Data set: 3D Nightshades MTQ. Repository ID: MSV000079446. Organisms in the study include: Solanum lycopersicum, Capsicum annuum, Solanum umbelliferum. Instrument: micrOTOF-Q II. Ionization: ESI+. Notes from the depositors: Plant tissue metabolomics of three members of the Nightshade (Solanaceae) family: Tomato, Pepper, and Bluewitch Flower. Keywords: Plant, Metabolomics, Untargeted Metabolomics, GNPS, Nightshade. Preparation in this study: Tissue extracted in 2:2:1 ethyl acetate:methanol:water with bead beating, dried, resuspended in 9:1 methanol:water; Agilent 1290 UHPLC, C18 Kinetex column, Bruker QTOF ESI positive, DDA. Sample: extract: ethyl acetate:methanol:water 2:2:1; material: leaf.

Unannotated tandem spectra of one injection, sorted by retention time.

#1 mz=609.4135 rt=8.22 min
abundant (30-100%) at m/z 495.401	496.406	497.418.
less abundant (10-30%) at m/z 95.087	313.273	498.420	607.290.
low abundance (0-10%) at m/z 107.085	112.999	169.026	239.236	241.180	314.278	499.424.

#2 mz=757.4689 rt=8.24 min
abundant (30-100%) at m/z 137.060	277.181.
less abundant (10-30%) at m/z 231.172	249.189	278.181	613.448	614.449.
low abundance (0-10%) at m/z 109.101	111.047	119.086	203.187	295.189	337.271	645.476.

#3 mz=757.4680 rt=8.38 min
abundant (30-100%) at m/z 137.060	277.180	613.442.
less abundant (10-30%) at m/z 231.176	249.186	278.182	614.452.
low abundance (0-10%) at m/z 138.065	203.182	250.191	295.193	331.262	351.217	645.472.

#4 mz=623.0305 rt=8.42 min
abundant (30-100%) at m/z 477.990	540.007	558.021	623.033.
less abundant (10-30%) at m/z 289.948	331.956	351.960	393.972	413.976	415.974	455.989	475.995	541.013.
low abundance (0-10%) at m/z 287.948.

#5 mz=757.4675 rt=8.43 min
abundant (30-100%) at m/z 137.060	277.180.
less abundant (10-30%) at m/z 231.175	249.188	278.183	331.264	613.446	614.449	615.454.
low abundance (0-10%) at m/z 107.084	241.154	295.198	351.214	643.520.

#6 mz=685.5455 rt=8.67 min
abundant (30-100%) at m/z 331.263	332.266.
less abundant (10-30%) at m/z 337.274	405.295	575.504	685.542.
low abundance (0-10%) at m/z 179.136	303.275	333.275	338.271	349.275	406.303	423.315	576.498.

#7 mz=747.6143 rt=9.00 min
abundant (30-100%) at m/z 151.076	191.110	747.608.
less abundant (10-30%) at m/z 95.085	109.102	121.105	152.079	159.116	192.121	205.123	215.105	241.198	422.312	575.503.

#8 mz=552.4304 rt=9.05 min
abundant (30-100%) at m/z 105.073	107.086	119.086	121.101	131.088	133.101	145.102	147.116	157.101	159.117	195.117	197.132	460.373	461.380.

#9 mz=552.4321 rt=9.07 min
abundant (30-100%) at m/z 105.071	119.087	121.103	145.103	147.117	157.105	185.132	194.112	197.133	199.146	209.134	211.151	267.212	460.372.

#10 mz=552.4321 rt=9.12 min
abundant (30-100%) at m/z 109.101	119.087	121.100	133.100	143.087	145.102	147.117	157.100	171.116	195.117	197.136	209.131	213.162	460.367.

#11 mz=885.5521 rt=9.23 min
abundant (30-100%) at m/z 533.256	592.269	593.277.
less abundant (10-30%) at m/z 534.259	594.283	867.545	868.548.
low abundance (0-10%) at m/z 535.266	560.248	561.251	595.283	869.551	885.552.

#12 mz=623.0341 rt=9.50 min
abundant (30-100%) at m/z 477.989	540.006	623.031.
less abundant (10-30%) at m/z 289.949	309.955	331.957	351.961	393.970	413.975	415.973	455.991	475.992	541.002	558.019.
